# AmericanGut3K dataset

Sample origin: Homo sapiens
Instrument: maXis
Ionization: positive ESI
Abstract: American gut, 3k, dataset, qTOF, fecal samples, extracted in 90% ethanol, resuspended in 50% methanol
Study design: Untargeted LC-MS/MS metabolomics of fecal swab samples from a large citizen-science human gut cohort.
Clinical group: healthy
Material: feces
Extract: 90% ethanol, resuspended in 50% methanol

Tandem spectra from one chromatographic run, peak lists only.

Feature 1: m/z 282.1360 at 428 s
| m/z (Th) | Abundance |
| :-: | :-: |
| 282.138 | 7558 |
| 264.130 | 5053 |
| 252.127 | 9999 |
| 250.129 | 2030 |
| 243.119 | 3435 |
| 241.122 | 3542 |
| 222.116 | 2505 |
| 208.099 | 1382 |
| 206.091 | 1252 |
| 200.083 | 1274 |

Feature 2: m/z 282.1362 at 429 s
| m/z (Th) | Abundance |
| :-: | :-: |
| 282.140 | 4470 |
| 264.123 | 4914 |
| 253.135 | 1775 |
| 252.128 | 9999 |
| 242.130 | 3823 |
| 241.125 | 3413 |
| 229.126 | 1229 |
| 222.117 | 1775 |
| 216.111 | 1399 |
| 214.100 | 2082 |

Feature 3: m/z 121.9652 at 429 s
| m/z (Th) | Abundance |
| :-: | :-: |
| 121.965 | 9999 |
| 113.967 | 1153 |

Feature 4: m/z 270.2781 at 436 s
| m/z (Th) | Abundance |
| :-: | :-: |
| 228.233 | 7855 |
| 157.126 | 9999 |

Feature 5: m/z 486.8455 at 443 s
| m/z (Th) | Abundance |
| :-: | :-: |
| 478.830 | 5278 |
| 478.333 | 9999 |
| 373.219 | 9833 |
| 254.145 | 2988 |
| 232.130 | 4440 |
| 221.138 | 4218 |
| 210.113 | 3213 |
| 166.089 | 3269 |
| 133.087 | 3574 |
| 89.058 | 8603 |

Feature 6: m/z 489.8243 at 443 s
| m/z (Th) | Abundance |
| :-: | :-: |
| 489.826 | 9999 |
| 487.319 | 1487 |
| 478.832 | 1651 |
| 478.326 | 1324 |
| 373.711 | 1651 |
| 373.220 | 1383 |
| 188.102 | 1666 |
| 166.088 | 1383 |
| 133.084 | 3602 |
| 89.058 | 3852 |

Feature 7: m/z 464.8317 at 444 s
| m/z (Th) | Abundance |
| :-: | :-: |
| 456.832 | 4765 |
| 456.311 | 6977 |
| 421.242 | 3960 |
| 362.224 | 3354 |
| 351.199 | 5771 |
| 188.100 | 3488 |
| 177.113 | 5571 |
| 133.088 | 8588 |
| 89.057 | 9999 |
| 85.101 | 3288 |

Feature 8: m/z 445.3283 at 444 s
| m/z (Th) | Abundance |
| :-: | :-: |
| 443.309 | 1654 |
| 329.188 | 1654 |
| 283.257 | 3683 |
| 265.167 | 2218 |
| 177.110 | 5863 |
| 155.099 | 6315 |
| 133.085 | 7816 |
| 102.066 | 2142 |
| 90.062 | 1729 |
| 89.058 | 9999 |

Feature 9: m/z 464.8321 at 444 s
| m/z (Th) | Abundance |
| :-: | :-: |
| 463.258 | 3586 |
| 456.324 | 6967 |
| 352.199 | 3310 |
| 351.696 | 4069 |
| 351.206 | 9862 |
| 188.103 | 9999 |
| 177.109 | 5654 |
| 166.087 | 4138 |
| 133.084 | 5932 |
| 89.057 | 8481 |

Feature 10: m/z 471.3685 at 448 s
| m/z (Th) | Abundance |
| :-: | :-: |
| 471.362 | 9999 |
| 469.310 | 5156 |
| 440.254 | 994 |
| 364.272 | 776 |
| 316.224 | 1180 |
| 309.281 | 807 |
| 173.137 | 1056 |
| 155.178 | 962 |
| 146.059 | 745 |
| 132.084 | 931 |

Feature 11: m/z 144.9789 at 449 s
| m/z (Th) | Abundance |
| :-: | :-: |
| 144.982 | 2942 |
| 131.961 | 3335 |
| 121.965 | 9999 |

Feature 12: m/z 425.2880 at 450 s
| m/z (Th) | Abundance |
| :-: | :-: |
| 425.285 | 9999 |
| 423.332 | 671 |
| 325.196 | 521 |
| 284.300 | 384 |
| 275.121 | 315 |
| 233.164 | 356 |
| 214.139 | 329 |
| 135.111 | 288 |
| 91.047 | 452 |
| 87.042 | 726 |

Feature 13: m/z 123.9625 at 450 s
| m/z (Th) | Abundance |
| :-: | :-: |
| 123.962 | 9999 |
| 113.960 | 579 |
| 80.052 | 661 |

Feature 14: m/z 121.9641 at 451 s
| m/z (Th) | Abundance |
| :-: | :-: |
| 121.965 | 9999 |
| 113.965 | 377 |
| 90.936 | 637 |

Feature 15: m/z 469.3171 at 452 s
| m/z (Th) | Abundance |
| :-: | :-: |
| 466.534 | 9999 |
| 441.784 | 6791 |
| 404.915 | 5661 |
| 346.283 | 5283 |
| 315.280 | 6604 |
| 309.279 | 7926 |
| 302.825 | 5848 |
| 187.057 | 4528 |
| 173.136 | 5473 |
| 172.006 | 6791 |

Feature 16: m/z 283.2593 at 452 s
| m/z (Th) | Abundance |
| :-: | :-: |
| 283.261 | 9999 |
| 246.224 | 778 |
| 242.246 | 1556 |
| 190.878 | 718 |
| 153.159 | 898 |
| 121.102 | 808 |
| 114.133 | 1257 |
| 111.114 | 718 |
| 99.058 | 778 |
| 85.100 | 958 |

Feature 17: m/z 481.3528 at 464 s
| m/z (Th) | Abundance |
| :-: | :-: |
| 481.350 | 9999 |
| 479.342 | 798 |
| 466.249 | 482 |
| 443.306 | 587 |
| 439.063 | 392 |
| 329.293 | 467 |
| 203.116 | 377 |
| 155.178 | 377 |
| 123.117 | 437 |
| 121.102 | 406 |

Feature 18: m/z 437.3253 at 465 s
| m/z (Th) | Abundance |
| :-: | :-: |
| 437.326 | 9999 |
| 419.384 | 356 |
| 418.225 | 297 |
| 325.294 | 356 |
| 284.100 | 297 |
| 191.181 | 316 |
| 137.072 | 316 |
| 116.997 | 623 |
| 100.986 | 406 |
| 98.984 | 4628 |

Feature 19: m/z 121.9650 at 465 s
| m/z (Th) | Abundance |
| :-: | :-: |
| 122.315 | 374 |
| 121.965 | 9999 |
| 120.599 | 267 |

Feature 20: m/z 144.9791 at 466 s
| m/z (Th) | Abundance |
| :-: | :-: |
| 144.981 | 4045 |
| 131.961 | 2932 |
| 123.963 | 257 |
| 121.965 | 9999 |

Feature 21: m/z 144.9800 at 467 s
| m/z (Th) | Abundance |
| :-: | :-: |
| 144.981 | 3239 |
| 131.961 | 3525 |
| 123.964 | 235 |
| 122.967 | 302 |
| 121.965 | 9999 |

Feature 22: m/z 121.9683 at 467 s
| m/z (Th) | Abundance |
| :-: | :-: |
| 80.940 | 9999 |

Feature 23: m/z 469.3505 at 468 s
| m/z (Th) | Abundance |
| :-: | :-: |
| 469.346 | 9999 |
| 467.547 | 2812 |
| 466.533 | 1625 |
| 330.059 | 969 |
| 205.090 | 1063 |
| 188.063 | 1374 |
| 159.093 | 906 |
| 155.076 | 1125 |
| 149.136 | 1094 |
| 111.117 | 1031 |

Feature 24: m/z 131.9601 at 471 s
| m/z (Th) | Abundance |
| :-: | :-: |
| 131.960 | 3047 |
| 123.962 | 613 |
| 121.966 | 9999 |
| 121.945 | 383 |
| 90.926 | 632 |
| 86.096 | 1265 |

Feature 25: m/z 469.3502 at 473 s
| m/z (Th) | Abundance |
| :-: | :-: |
| 469.349 | 9999 |
| 467.311 | 635 |
| 466.540 | 1870 |
| 395.310 | 312 |
| 301.248 | 336 |
| 235.968 | 300 |
| 221.226 | 324 |
| 208.108 | 312 |
| 155.011 | 300 |
| 109.101 | 480 |

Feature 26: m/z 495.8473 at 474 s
| m/z (Th) | Abundance |
| :-: | :-: |
| 493.346 | 2862 |
| 492.871 | 1339 |
| 312.299 | 3309 |
| 311.292 | 9999 |
| 177.107 | 2156 |
| 139.954 | 1376 |
| 133.084 | 1858 |
| 98.989 | 2938 |
| 89.058 | 6916 |
| 87.043 | 1971 |

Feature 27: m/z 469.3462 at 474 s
| m/z (Th) | Abundance |
| :-: | :-: |
| 467.530 | 6574 |
| 467.373 | 3982 |
| 466.537 | 9999 |
| 449.309 | 2593 |
| 311.303 | 2685 |
| 151.146 | 2778 |
| 135.114 | 3796 |
| 121.105 | 2964 |
| 118.045 | 2778 |
| 111.112 | 2778 |

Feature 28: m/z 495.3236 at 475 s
| m/z (Th) | Abundance |
| :-: | :-: |
| 495.323 | 9999 |
| 493.345 | 406 |
| 427.292 | 485 |
| 312.298 | 563 |
| 311.292 | 3838 |
| 311.242 | 453 |
| 199.124 | 508 |
| 177.116 | 391 |
| 89.060 | 1024 |
| 86.105 | 453 |

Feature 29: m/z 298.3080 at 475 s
| m/z (Th) | Abundance |
| :-: | :-: |
| 298.311 | 8520 |
| 258.273 | 568 |
| 257.263 | 2386 |
| 256.263 | 9999 |
| 238.258 | 440 |
| 228.228 | 469 |
| 225.869 | 426 |
| 111.113 | 398 |
| 96.091 | 497 |
| 83.085 | 525 |

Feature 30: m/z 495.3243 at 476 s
| m/z (Th) | Abundance |
| :-: | :-: |
| 495.321 | 9999 |
| 484.320 | 423 |
| 312.301 | 823 |
| 311.297 | 1621 |
| 272.699 | 458 |
| 272.205 | 458 |
| 254.121 | 376 |
| 221.143 | 540 |
| 166.089 | 658 |
| 133.088 | 552 |
